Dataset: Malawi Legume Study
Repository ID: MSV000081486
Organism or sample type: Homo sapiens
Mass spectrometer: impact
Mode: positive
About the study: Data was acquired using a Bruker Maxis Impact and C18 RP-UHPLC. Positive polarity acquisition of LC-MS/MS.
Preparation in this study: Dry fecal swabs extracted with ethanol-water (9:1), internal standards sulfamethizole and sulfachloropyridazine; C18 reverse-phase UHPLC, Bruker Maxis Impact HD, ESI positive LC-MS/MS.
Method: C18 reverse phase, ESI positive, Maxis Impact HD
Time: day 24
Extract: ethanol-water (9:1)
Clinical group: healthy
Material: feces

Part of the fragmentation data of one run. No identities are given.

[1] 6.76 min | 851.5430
851.5416:999 848.5905:122 847.5830:111 848.6829:89 175.9957:74 821.4215:72 227.0771:64 847.2238:64 452.9442:62 341.9392:58 487.1821:58 646.1871:56 806.4227:56 807.5328:56 825.2665:54 191.0807:52 605.1407:52 261.1839:51 370.1877:51 538.0540:51 326.1359:49 847.4475:49 180.0469:47 198.9040:47 234.1531:47 513.2878:47 792.3221:47 661.2803:45 755.0728:45 769.0067:45 805.5364:45 170.9139:43 283.2538:43 299.1545:43 674.4343:43 818.9879:43

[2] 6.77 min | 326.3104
326.3081:999 309.2946:125 95.0877:82 305.0234:80 97.0683:75 121.1042:60 124.1186:60 128.9499:60 166.0600:56 173.1318:50 308.2690:50 310.3123:50 158.0334:49 270.1322:49 258.9167:47 308.3066:47 317.6548:45 292.3130:43 83.0603:39 110.0977:39 158.1248:39 98.8592:34 227.0897:32 290.2009:32

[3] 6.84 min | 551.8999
117.0927:999 81.0322:754 551.8986:736 175.1371:561 186.1262:561 135.0982:508 244.1720:508 268.9921:473 270.3127:456 338.1141:456 95.0543:438 242.2806:438 549.2985:438 194.0926:421 202.1712:421 366.2487:421 549.3873:421 169.0036:403 543.3854:403 148.0022:386 186.1044:386 323.2221:386 487.3251:386 550.3025:386 233.1623:368 85.0982:333 371.1670:333 536.0490:333 548.2996:333 391.3926:315 446.0945:315 459.2733:315 218.0322:298 505.2236:298 178.1160:280 503.3372:280

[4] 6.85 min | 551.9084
117.0908:999 175.1311:500 215.1503:403 375.2491:394 537.1941:384 369.3458:375 494.3623:346 233.1735:336 291.2358:336 369.3239:317 177.0882:307 268.9011:307 547.2391:307 540.9124:298 531.4609:288 82.9460:259 169.0361:259 415.2787:259 133.0825:250 216.1468:250 485.5574:250 508.0291:250 527.9843:250 131.0845:240 83.0833:230 367.3127:230 377.2884:230 415.1945:230 550.3375:230 115.0719:221 186.1324:221 455.2212:221 278.8940:211 359.0558:211 300.2881:202 342.2753:202

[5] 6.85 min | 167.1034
124.0889:999 84.9603:400 125.0846:121 150.0750:113 102.9725:79 109.0060:58 107.0587:42

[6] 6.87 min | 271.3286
85.1032:999 119.0899:716 86.1088:533 85.0280:516 269.1266:500 109.1054:449 165.0955:449 79.0544:416 111.0802:416 230.1444:416 256.1339:366 144.1027:333 165.0198:316 204.9581:300 229.2198:300 213.1162:283

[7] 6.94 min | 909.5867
909.5826:999 905.6227:134 863.5760:109 864.5734:83 428.1447:73 275.0261:70 649.5007:70 207.0029:68 511.8522:68 219.0428:66 864.0321:66 906.6343:66 415.2085:61 586.3599:61 660.2434:61 663.9155:61 832.8123:61 184.0702:58 241.1042:58 845.9898:58 850.8036:58 657.2512:56 405.2462:53 819.7993:53 850.2424:53 250.9598:51 324.9860:51 723.3239:51 870.0511:51 157.1250:49 452.2550:49 536.8693:49 906.6859:49 344.3361:46 361.9064:46 438.1042:46

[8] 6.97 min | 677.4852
677.4887:999 538.5432:247 539.5231:192 540.5155:147 235.9668:135 669.3966:122 317.0613:112 495.9916:112 317.0320:102 364.1244:93 675.5294:93 603.3801:86 344.1695:83 537.4902:80 556.2496:80 173.0769:77 222.1364:77 637.6060:77 97.0635:74 226.9569:74 272.3304:74 318.0678:74 337.1143:74 536.4715:74 369.0366:70 405.2657:70 131.0851:67 168.0390:67 214.9521:64 254.0075:61 255.0059:61 621.1782:61 282.1184:58 460.2997:58 560.2192:58 649.7888:58

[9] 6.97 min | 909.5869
909.5801:999 905.6306:262 863.5797:203 864.5532:144 805.4321:141 250.9319:121 183.0645:98 289.8741:98 822.5566:98 215.1575:92 275.0037:92 414.8058:92 823.5499:92 204.0983:88 859.7433:88 873.0488:85 204.1392:82 271.1232:82 552.0966:82 865.0226:82 123.0428:79 194.9827:75 285.1396:75 378.1142:75 283.0012:69 317.0723:69 393.9388:69 634.3160:69 722.2389:69 907.6215:69 384.9748:65 804.4905:65 207.9260:62 303.9531:62 578.5205:62 689.8984:62

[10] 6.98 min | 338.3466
338.3439:999 180.2197:268 298.3253:261 168.8457:242 321.3141:242 83.0890:222 311.0426:209 97.0965:202 151.1086:196 277.1523:196 123.1159:183 198.1927:183 283.1804:183 167.1473:176 196.8688:170 286.2298:157 200.0972:144 229.1552:144 320.3015:144 321.1964:144 322.3251:144 85.0646:137 313.2009:137 163.1468:131 266.1955:131 122.0709:124 240.2442:124 261.1473:124 321.2456:124 209.0849:118 251.9167:118 226.2219:111 285.1570:111 295.1990:105

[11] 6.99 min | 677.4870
677.4880:999 538.5361:438 327.3193:171 537.5180:144 200.9519:116 497.8854:116 87.0417:110 177.1061:106 538.3145:106 325.3269:103 349.0538:103 401.2530:99 512.2806:99 254.1846:96 317.0778:96 243.9464:92 537.2426:92 106.9507:89 463.3781:89 104.1030:82 123.0801:82 494.9434:82 528.2546:82 554.7709:82 109.0300:79 309.1985:79 356.3049:79 582.5740:79 223.1461:72 326.2963:72 675.3915:72 539.4971:65 539.5523:65 622.8685:65 628.9351:65 177.0209:62

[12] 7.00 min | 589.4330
589.4373:999 343.1685:339 344.1732:297 299.1333:156 327.2954:103 147.0161:95 180.1062:85 364.7696:82 87.9797:80 211.1171:77 123.0438:66 158.9659:66 303.1826:66 421.0171:66 440.2952:66 519.2636:66 570.5183:66 145.1036:64 555.9869:64 237.1091:61 244.9806:61 464.2193:61 466.2508:61 505.1696:61 577.7104:61 465.2348:58 263.1215:56 307.0019:56 393.2047:56 466.2143:56 499.1966:56 543.7705:56 301.1271:53 297.1284:48 348.2115:48 388.8797:48

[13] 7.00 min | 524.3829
184.0766:999 524.3839:868 125.0016:159 339.2959:154 104.1106:151 173.0235:122 341.3110:122 342.3212:105 362.9010:100 301.2086:91 105.1122:85 279.1219:85 506.3891:85 522.3016:85 339.9272:83 365.1516:83 166.0629:80 213.1044:80 109.0918:77 327.1970:71 354.3223:71 508.3162:71 522.6922:71 145.1042:68 201.1007:68 458.4562:68 155.0119:65 341.2595:65 123.0807:63 421.2681:63 165.0628:60 194.9470:60 509.4172:60 340.2371:57 449.2655:57 508.8874:57

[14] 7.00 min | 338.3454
338.3488:999 111.1164:357 139.1490:262 228.9980:254 283.1762:214 161.1343:206 205.1236:198 222.2369:190 291.3413:190 322.3232:182 311.1935:166 321.3154:166 336.2637:159 100.0759:143 336.2200:143 225.0537:135

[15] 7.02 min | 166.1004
166.0981:999 124.0889:808 158.8730:93 79.0531:72 120.9797:53 123.1035:53 161.9916:51 148.0890:38

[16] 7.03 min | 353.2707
353.2713:999 249.1944:72 338.3441:68 131.0975:46 310.3167:44 89.0629:42 290.8187:41 331.3093:41 226.9520:39 164.9338:35 288.9248:33 351.3278:32 90.9750:31 311.1869:31 331.0184:31 147.0871:29 80.9347:28 254.2793:27 184.0773:25 216.9275:25 223.1372:25 249.9746:25 264.2669:25 271.1669:22 293.1440:22 351.2100:22 294.2607:21 303.2426:21 255.1440:20 221.0102:19 329.2022:19

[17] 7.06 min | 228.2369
228.2337:999 90.9779:163 148.0898:112 205.0132:110 166.8975:107 164.8566:64 105.0374:59 212.1458:59 195.0334:56 181.9530:54 213.0822:54 122.9613:51 105.9630:48 151.0302:48 97.1034:46

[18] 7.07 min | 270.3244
270.3216:999 85.0993:113 196.0912:58 203.1066:55 135.9401:49 228.2351:44 163.9267:42 166.9873:42 209.0756:40 211.1200:40 230.1451:38 234.9295:33 80.9482:31 159.0630:31 247.2482:29

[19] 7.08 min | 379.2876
379.2900:999 184.0781:157 87.9784:111 216.0947:92 97.0755:80 332.3110:77 227.0767:74 361.2155:74 169.0363:71 208.0888:68 195.1272:61 285.1686:58 321.2139:58 377.2666:58

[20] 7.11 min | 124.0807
84.0401:999 107.0609:892 95.0866:821 98.9391:821

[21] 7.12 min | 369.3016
369.3039:999 204.2538:101 198.0738:96 81.0728:78 219.1035:76 124.0202:68 247.1454:66 237.0694:63 367.3127:63 121.1065:61 367.1662:61 125.0983:58 189.1611:58 144.1041:56 140.0025:53 187.1513:53 141.9946:51 338.1823:51 296.1766:48 207.1089:46 329.1622:46 367.2035:46 367.2951:46 204.1147:43 266.2587:43

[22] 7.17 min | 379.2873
379.2884:999 242.2037:93 348.6880:93 177.1657:84 310.8529:84 216.1401:82 277.0356:82 337.2085:79 89.0600:76 333.1707:76 133.0867:70 219.1014:70 99.0882:61 247.1326:61 224.0397:58 83.0828:55 337.1020:55 341.2192:52

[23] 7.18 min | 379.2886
379.2902:999 309.1408:119 337.2121:119 89.0644:110 274.0547:105 196.1195:102 133.0951:99 281.9960:96 186.9890:88 245.1132:88 282.1386:82 227.2332:76 334.1674:74 106.9563:71 184.0719:68 314.2063:68 343.2357:68 188.9098:65 321.1538:65 339.2357:65 80.9496:59 228.9550:59 317.3251:59 209.0782:54 136.0661:51 186.1483:51 155.0175:48 301.1900:48 331.1927:48 341.1424:48 373.8401:48 377.0258:48 233.1617:45

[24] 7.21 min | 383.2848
383.2832:999 381.3218:119 381.1304:98 125.0213:95 338.0192:89 381.1999:86 80.9490:75 354.8777:63 93.0742:60 120.0637:54 151.1486:54 321.2730:54 325.1620:54 319.1943:51 357.9134:51 289.1139:48

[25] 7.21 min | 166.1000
124.0886:999 166.1009:739 148.0879:213 84.9630:117 123.8883:93 83.0645:76 122.0735:74 115.9644:68 108.0631:65 86.9798:52 123.0947:46 149.0907:46

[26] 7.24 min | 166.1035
166.1007:999 124.0899:699 148.0891:113 83.0599:57 125.0838:54 147.0954:54 82.0282:52 84.0448:42 107.0637:35

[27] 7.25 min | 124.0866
124.0887:999 107.0606:11 79.0572:8 83.0588:6

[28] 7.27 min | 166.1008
166.0995:999 124.0903:528 125.0785:116 84.0438:68 123.0972:43 150.1030:41 148.0928:37 97.0756:28

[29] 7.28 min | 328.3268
328.3279:999 311.2973:170 310.3212:143 207.1317:84 165.1187:79 309.7901:68 80.9506:59 183.0640:59 277.2868:57 326.3129:51 109.1035:49 135.1185:48 293.2138:48 185.0847:46 233.0130:46 244.0793:46 288.1960:46 123.0461:44 270.2829:42 312.3008:42 124.0900:40 143.0904:40 243.0622:40 114.0882:39 195.9790:39 149.0618:35 213.1116:35 311.8076:35 180.0585:33 326.3676:33 256.2709:31

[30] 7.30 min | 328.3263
328.3250:999 95.0892:106 239.1567:104 311.3049:100 109.1037:76 79.0559:64 198.0835:60 124.0800:58 81.0699:54 95.0131:54 282.1490:52 304.9400:50 326.1457:50 135.0035:48 97.0590:44 293.1077:42 283.1659:38 207.1281:36 203.1085:34 310.3189:34
